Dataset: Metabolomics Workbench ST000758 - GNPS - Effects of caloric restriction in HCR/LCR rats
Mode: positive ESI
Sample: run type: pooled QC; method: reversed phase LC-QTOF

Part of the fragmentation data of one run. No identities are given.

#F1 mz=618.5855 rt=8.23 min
88.0782 , 9
88.1132 , 75
264.2663 , 8
618.5841 , 100

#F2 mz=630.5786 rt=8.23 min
83.0885 , 2
100.1118 , 18
412.3541 , 3
413.3477 , 5
630.5725 , 100

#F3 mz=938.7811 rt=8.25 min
149.0235 , 13
167.0347 , 5
167.0700 , 3
261.1497 , 5
279.1590 , 8
391.2847 , 100
408.3116 , 5
419.3529 , 22
475.4150 , 34
531.4824 , 7
548.5029 , 55
880.6927 , 4
938.7726 , 28

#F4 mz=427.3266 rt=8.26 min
86.0941 , 8
162.9489 , 14
218.9994 , 4
264.2746 , 7
418.3202 , 44
427.3297 , 100

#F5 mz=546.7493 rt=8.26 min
357.2464 , 27
403.2424 , 7
529.4432 , 100

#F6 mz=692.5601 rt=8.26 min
264.2770 , 1
418.3247 , 3
427.3266 , 17
614.6426 , 4
692.5622 , 100

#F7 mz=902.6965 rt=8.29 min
184.0733 , 11
815.6982 , 12
843.6209 , 1
899.7821 , 1
902.6978 , 100

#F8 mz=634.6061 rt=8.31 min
250.2524 , 24
262.2520 , 11
264.2667 , 5
598.5884 , 10
616.6018 , 100
634.6152 , 26

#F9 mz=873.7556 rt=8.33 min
184.0729 , 14
815.6990 , 100
873.7460 , 23

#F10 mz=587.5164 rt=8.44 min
59.0632 , 30
587.5125 , 100

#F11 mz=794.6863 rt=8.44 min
173.0756 , 1
184.0742 , 9
252.2706 , 2
264.2695 , 11
282.2792 , 2
369.3501 , 1
494.3922 , 6
495.4103 , 4
503.4146 , 2
521.3965 , 3
577.5240 , 5
605.5318 , 2
605.5630 , 2
614.6236 , 5
616.6351 , 1
759.6591 , 3
777.7771 , 3
794.6911 , 100

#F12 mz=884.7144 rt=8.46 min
184.0804 , 5
391.2858 , 3
595.4727 , 4
597.4788 , 4
657.5617 , 4
670.6150 , 4
783.6016 , 2
797.6160 , 10
822.5589 , 4
826.6219 , 8
849.6437 , 5
849.6987 , 43
867.6689 , 3
883.0982 , 3
884.7177 , 100

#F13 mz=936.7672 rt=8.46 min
184.0739 , 12
279.1577 , 7
391.2845 , 21
529.4542 , 7
529.4744 , 3
599.4975 , 6
603.5234 , 6
851.7021 , 8
878.7000 , 100
883.7659 , 3
883.7925 , 5

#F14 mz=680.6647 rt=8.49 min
59.0630 , 11
339.2906 , 1
381.3030 , 6
383.3214 , 5
409.3311 , 2
435.3487 , 2
439.2019 , 3
463.3775 , 4
491.4053 , 2
495.2651 , 7
519.4435 , 3
551.3340 , 8
575.4988 , 3
604.6079 , 3
607.3925 , 12
622.5844 , 1
663.4579 , 26
680.6680 , 100

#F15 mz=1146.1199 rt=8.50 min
221.0939 , 4
534.9688 , 6
548.4957 , 4
802.9655 , 7
835.6949 , 7
848.8226 , 7
848.8555 , 13
851.6931 , 14
862.9250 , 5
936.9355 , 15
950.9695 , 9
1024.9756 , 13
1025.0142 , 14
1113.0447 , 46
1113.0830 , 100
1113.1355 , 6
1129.0883 , 22

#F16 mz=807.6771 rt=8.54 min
59.0665 , 2
102.1288 , 5
184.0741 , 35
185.0720 , 4
332.2814 , 3
415.1961 , 10
430.3481 , 3
494.4345 , 5
510.4187 , 4
624.4916 , 8
624.5706 , 4
624.5909 , 4
726.3591 , 2
747.5961 , 57
748.5712 , 16
748.5982 , 4
758.6058 , 9
807.6826 , 100

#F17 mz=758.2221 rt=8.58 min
147.0657 , 5
149.0448 , 3
207.0322 , 4
221.0847 , 13
266.9981 , 3
281.0514 , 46
295.1026 , 4
299.0623 , 14
326.9657 , 5
341.0182 , 25
355.0704 , 23
359.0280 , 6
415.0369 , 23
429.0888 , 36
503.1068 , 48
741.1973 , 3
755.7825 , 3
758.2184 , 100

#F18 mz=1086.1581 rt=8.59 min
88.1152 , 2
475.0155 , 2
608.9940 , 3
668.9419 , 3
703.5635 , 5
742.9631 , 4
788.8871 , 4
876.9417 , 3
876.9725 , 7
890.9897 , 10
891.0321 , 7
965.0262 , 34
1053.1011 , 45
1068.8505 , 2
1069.0950 , 2
1069.1382 , 19
1069.1725 , 3
1086.1555 , 100

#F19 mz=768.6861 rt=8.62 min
88.1130 , 23
119.0292 , 1
184.0723 , 29
310.3074 , 11
311.3125 , 3
361.2594 , 6
495.3977 , 4
551.4926 , 6
579.5289 , 8
627.5183 , 5
688.5351 , 5
708.5623 , 5
751.5433 , 3
768.6817 , 100

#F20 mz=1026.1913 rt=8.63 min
221.0847 , 3
281.0507 , 1
400.9825 , 1
460.9485 , 1
474.9997 , 1
534.9693 , 2
594.9376 , 2
608.9899 , 4
668.9501 , 2
683.0073 , 4
728.9227 , 7
742.9741 , 8
816.9872 , 16
831.0456 , 5
905.0610 , 36
993.1332 , 39
1009.1568 , 14
1026.1910 , 100

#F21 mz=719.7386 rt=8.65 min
88.1135 , 32
184.0703 , 3
207.1006 , 1
369.3439 , 4
369.3510 , 5
369.3611 , 2
370.3494 , 10
370.3720 , 3
397.3112 , 3
493.4128 , 5
575.4457 , 8
607.4840 , 20
632.6263 , 4
632.6473 , 11
684.5237 , 13
702.5163 , 11
702.5518 , 6
719.7399 , 100

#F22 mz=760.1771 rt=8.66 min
221.0844 , 24
281.0512 , 90
282.0523 , 38
283.0494 , 49
299.0612 , 23
341.0182 , 36
342.0171 , 21
343.0161 , 29
355.0698 , 30
357.0672 , 27
415.0364 , 24
417.0339 , 33
429.0876 , 37
430.0894 , 26
431.0867 , 55
503.1071 , 34
504.1066 , 37
505.1053 , 100

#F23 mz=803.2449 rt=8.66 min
59.0621 , 6
184.0725 , 5
185.0807 , 1
413.2672 , 47
803.2452 , 100

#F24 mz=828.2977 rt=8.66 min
88.1128 , 31
184.0743 , 15
647.6448 , 1
768.5898 , 5
828.2980 , 100

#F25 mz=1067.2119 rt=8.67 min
59.0635 , 8
88.1117 , 4
308.2889 , 3
630.6450 , 2
1005.6327 , 2
1067.2139 , 100

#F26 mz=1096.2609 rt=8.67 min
88.1129 , 75
165.0907 , 6
658.6221 , 43
704.5683 , 100
705.5627 , 6
1035.0688 , 15
1096.2516 , 77

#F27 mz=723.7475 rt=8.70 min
88.1131 , 100
264.2689 , 16
319.2288 , 3
369.3512 , 28
370.3558 , 33
600.5981 , 4
618.6175 , 72
624.6286 , 5
636.6269 , 27
688.5773 , 4
706.5039 , 13

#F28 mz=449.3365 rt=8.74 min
59.0636 , 66
59.0875 , 3
149.0413 , 3
449.3422 , 100

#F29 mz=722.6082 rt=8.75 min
147.1168 , 3
175.1490 , 3
257.2287 , 3
259.2411 , 3
301.2144 , 4
319.2275 , 3
369.3515 , 100
635.5438 , 3
669.5505 , 4
687.5833 , 12
705.4982 , 14
705.5772 , 5
722.6107 , 28

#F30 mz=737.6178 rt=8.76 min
59.0617 , 4
74.0987 , 1
88.1121 , 5
102.1289 , 20
178.9922 , 1
369.3564 , 1
450.2903 , 2
457.3166 , 1
579.5573 , 2
620.6190 , 3
636.6281 , 3
638.6309 , 1
702.5637 , 3
720.5034 , 3
720.5764 , 2
720.6005 , 2
735.2360 , 2
737.6082 , 100

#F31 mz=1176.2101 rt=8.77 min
221.0857 , 3
668.9551 , 3
742.9755 , 5
788.8897 , 3
802.9437 , 4
876.9564 , 12
891.0137 , 7
965.0300 , 35
1039.0563 , 5
1053.0985 , 70
1069.1322 , 79
1127.1193 , 4
1141.1760 , 9
1159.1797 , 22
1176.2103 , 100

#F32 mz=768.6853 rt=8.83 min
88.1135 , 12
89.1161 , 1
184.0732 , 4
369.3470 , 1
467.3707 , 11
495.4062 , 8
523.4333 , 1
579.5329 , 8
627.5384 , 1
751.5472 , 1
766.2067 , 2
768.6797 , 100

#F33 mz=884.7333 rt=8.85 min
184.0715 , 3
521.4509 , 2
547.4745 , 5
547.5142 , 1
549.4899 , 6
569.4576 , 3
571.4824 , 2
573.4867 , 1
575.5161 , 1
587.4627 , 10
589.4855 , 5
593.4531 , 2
595.4790 , 1
597.4908 , 3
599.5114 , 3
849.6952 , 25
867.6883 , 4
884.7257 , 100

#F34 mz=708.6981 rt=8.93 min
59.0632 , 12
264.2709 , 2
409.3338 , 5
411.3467 , 10
435.3456 , 5
437.3620 , 3
463.3790 , 3
465.4052 , 1
491.4094 , 5
519.4421 , 3
521.4656 , 2
547.4691 , 4
575.5032 , 6
603.5327 , 1
614.6216 , 1
632.6347 , 5
650.6434 , 2
708.6943 , 100

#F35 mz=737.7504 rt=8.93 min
88.1133 , 33
264.2682 , 4
614.6212 , 2
632.6329 , 21
650.6461 , 9
737.7487 , 100

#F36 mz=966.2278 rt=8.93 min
221.0844 , 7
281.0491 , 2
355.0693 , 2
475.0023 , 2
534.9655 , 6
549.0195 , 3
594.9395 , 4
608.9847 , 3
623.0418 , 3
668.9532 , 11
683.0062 , 8
757.0294 , 13
771.0776 , 5
845.0988 , 18
859.1791 , 2
933.1659 , 36
949.1954 , 24
966.2216 , 100

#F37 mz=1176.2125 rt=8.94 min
742.9791 , 6
788.8932 , 3
802.9344 , 5
876.9615 , 11
891.0104 , 6
965.0336 , 40
1053.0961 , 84
1069.1300 , 100
1141.1718 , 26
1159.1788 , 16
1176.2081 , 91

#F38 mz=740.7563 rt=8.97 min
88.1120 , 22
89.1168 , 4
265.2661 , 4
350.3243 , 7
350.3484 , 9
369.3524 , 4
523.4696 , 3
599.5146 , 5
633.6297 , 14
634.6388 , 14
635.6279 , 4
635.6510 , 19
651.6607 , 4
652.6547 , 5
653.6528 , 5
678.6296 , 7
738.1933 , 11
740.7534 , 100

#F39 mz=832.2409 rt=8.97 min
221.0841 , 6
267.0001 , 2
281.0505 , 10
295.1022 , 1
299.0624 , 2
341.0172 , 4
355.0695 , 34
400.9838 , 1
415.0357 , 4
429.0885 , 6
503.1070 , 6
577.1247 , 3
815.2114 , 2
832.2377 , 100

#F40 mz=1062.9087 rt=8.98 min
413.2652 , 10
672.6232 , 100
1045.8275 , 5
1062.8932 , 41

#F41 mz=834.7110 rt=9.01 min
221.0849 , 29
222.0857 , 10
267.0002 , 13
281.0520 , 43
282.0514 , 20
283.0492 , 22
341.0193 , 15
343.0169 , 12
355.0713 , 100
356.0714 , 64
357.0698 , 81
415.0362 , 10
417.0338 , 15
429.0885 , 13
430.0912 , 11
431.0875 , 15
505.1066 , 17
579.1248 , 12

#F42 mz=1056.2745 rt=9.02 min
221.0822 , 5
355.0669 , 3
429.1007 , 3
594.9458 , 3
668.9600 , 7
683.0026 , 7
697.0732 , 4
742.9741 , 3
757.0182 , 4
757.0544 , 5
771.0730 , 8
845.0974 , 15
933.1662 , 50
949.2034 , 38
1021.2524 , 5
1039.2271 , 3
1039.2570 , 9
1056.2754 , 100

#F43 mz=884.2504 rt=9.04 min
69.0469 , 8
184.0726 , 5
185.0752 , 1
565.4859 , 1
573.4827 , 2
587.4676 , 1
589.4769 , 1
601.5059 , 1
611.4565 , 2
613.4792 , 1
782.5649 , 1
783.5654 , 1
824.5615 , 1
849.6896 , 1
849.7180 , 1
867.6960 , 4
881.3967 , 1
884.2521 , 100

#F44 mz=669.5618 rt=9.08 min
109.1006 , 1
147.1164 , 4
243.2178 , 2
259.2386 , 2
291.1103 , 2
301.2321 , 5
367.3401 , 2
369.3492 , 44
370.3610 , 3
441.3011 , 2
634.5969 , 3
647.4564 , 32
669.5644 , 100

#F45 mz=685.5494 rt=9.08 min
183.1736 , 1
299.1993 , 2
317.2082 , 6
369.3567 , 1
411.3408 , 1
429.0945 , 1
430.0980 , 1
439.3753 , 5
440.3822 , 9
467.4093 , 7
468.4120 , 15
496.4429 , 1
683.3684 , 1
685.5533 , 100

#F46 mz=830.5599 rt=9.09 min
88.1125 , 18
184.0730 , 70
519.4421 , 26
599.4981 , 100
601.5192 , 4
723.3515 , 15
772.6048 , 7
812.7419 , 7
813.5891 , 5
813.6356 , 7
813.6676 , 7

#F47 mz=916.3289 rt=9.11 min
102.1286 , 9
597.4872 , 8
598.4886 , 12
599.5034 , 8
600.5080 , 8
601.5247 , 6
602.5289 , 7
862.7415 , 4
863.7415 , 3
880.7474 , 100
881.7491 , 73
916.3340 , 25

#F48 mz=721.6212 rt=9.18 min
59.0631 , 6
88.1151 , 2
184.0728 , 3
353.2574 , 2
370.3543 , 1
407.2085 , 2
451.2191 , 1
580.5361 , 8
622.6710 , 3
686.5971 , 2
686.6322 , 3
686.6478 , 1
711.5590 , 1
711.5948 , 4
721.6196 , 100

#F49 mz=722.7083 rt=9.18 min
59.0626 , 8
369.3588 , 6
423.3360 , 4
423.3504 , 4
425.3605 , 12
435.3429 , 4
465.3892 , 5
521.4534 , 14
522.5171 , 5
561.4958 , 13
563.5099 , 10
607.5636 , 7
646.6577 , 5
664.6454 , 4
687.6229 , 4
704.6992 , 9
705.5174 , 16
722.7117 , 100

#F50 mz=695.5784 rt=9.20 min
147.1151 , 1
161.1327 , 2
243.2069 , 2
309.2408 , 5
327.2504 , 5
367.3412 , 2
369.3492 , 24
579.5389 , 2
580.5352 , 44
660.6085 , 1
695.5828 , 100

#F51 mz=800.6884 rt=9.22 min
88.1133 , 12
149.0236 , 4
150.0274 , 3
167.0408 , 3
184.0722 , 12
391.2807 , 16
392.2897 , 23
393.2321 , 5
393.2908 , 12
460.3557 , 3
505.4372 , 7
696.5766 , 7
696.6039 , 3
740.6257 , 23
741.6362 , 3
782.6571 , 5
782.7203 , 6
800.6797 , 100

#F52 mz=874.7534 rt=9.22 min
184.0719 , 16
561.4868 , 16
563.5077 , 9
575.4944 , 30
577.4856 , 32
577.5057 , 10
601.4792 , 12
601.5140 , 19
615.4810 , 51
786.5709 , 10
786.6099 , 24
787.5962 , 100
787.6674 , 26
814.6107 , 23
839.7036 , 14
839.7354 , 9
857.6939 , 21
857.7355 , 30

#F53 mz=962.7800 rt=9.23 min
309.2198 , 5
337.2662 , 4
339.2930 , 6
599.4911 , 10
601.5199 , 49
623.5037 , 4
625.5190 , 14
627.5232 , 4
645.4755 , 6
647.4976 , 8
649.5214 , 6
875.7168 , 6
927.7371 , 100
960.7231 , 5

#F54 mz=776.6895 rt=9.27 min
88.1136 , 23
118.0892 , 2
119.0291 , 6
223.0661 , 1
355.0587 , 1
370.3629 , 1
429.0883 , 1
575.5039 , 2
577.4987 , 4
577.5320 , 2
640.5999 , 1
640.6374 , 2
716.5472 , 2
716.5861 , 2
776.6907 , 100

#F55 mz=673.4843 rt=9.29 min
304.2361 , 4
358.3371 , 10
367.3285 , 4
369.3518 , 15
370.3514 , 26
371.3585 , 27
638.6110 , 100

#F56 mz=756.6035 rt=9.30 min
184.0753 , 1
337.2414 , 13
355.2527 , 5
397.2908 , 2
416.3145 , 1
636.5557 , 1
696.5847 , 28
714.6075 , 2
756.6037 , 100

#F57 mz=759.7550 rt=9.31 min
102.1282 , 72
125.0060 , 7
184.0730 , 100
185.0761 , 18
281.0476 , 4
337.2399 , 11
355.2537 , 4
503.0989 , 5
696.5878 , 5
699.5930 , 6
759.7610 , 72

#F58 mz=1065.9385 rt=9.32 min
149.0231 , 10
261.1488 , 3
279.1592 , 6
360.3509 , 4
391.2844 , 100
408.3081 , 5
640.6282 , 78
658.6357 , 4
675.6621 , 36
1065.9382 , 32

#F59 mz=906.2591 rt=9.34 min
207.0323 , 3
221.0848 , 14
281.0516 , 16
295.1038 , 7
299.0623 , 4
341.0186 , 17
355.0706 , 44
359.0291 , 5
400.9850 , 3
415.0374 , 7
429.0885 , 58
489.0555 , 3
503.1078 , 10
577.1261 , 4
651.1442 , 4
889.2326 , 8
903.3454 , 4
906.2571 , 100

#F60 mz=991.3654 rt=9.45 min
102.1288 , 32
103.1327 , 4
201.1594 , 2
627.5255 , 1
628.5424 , 2
669.5437 , 3
808.7427 , 11
904.7020 , 5
910.5485 , 5
911.5432 , 1
931.5278 , 7
955.7629 , 3
956.7722 , 8
956.7842 , 3
957.1509 , 9
974.8022 , 3
991.3510 , 100
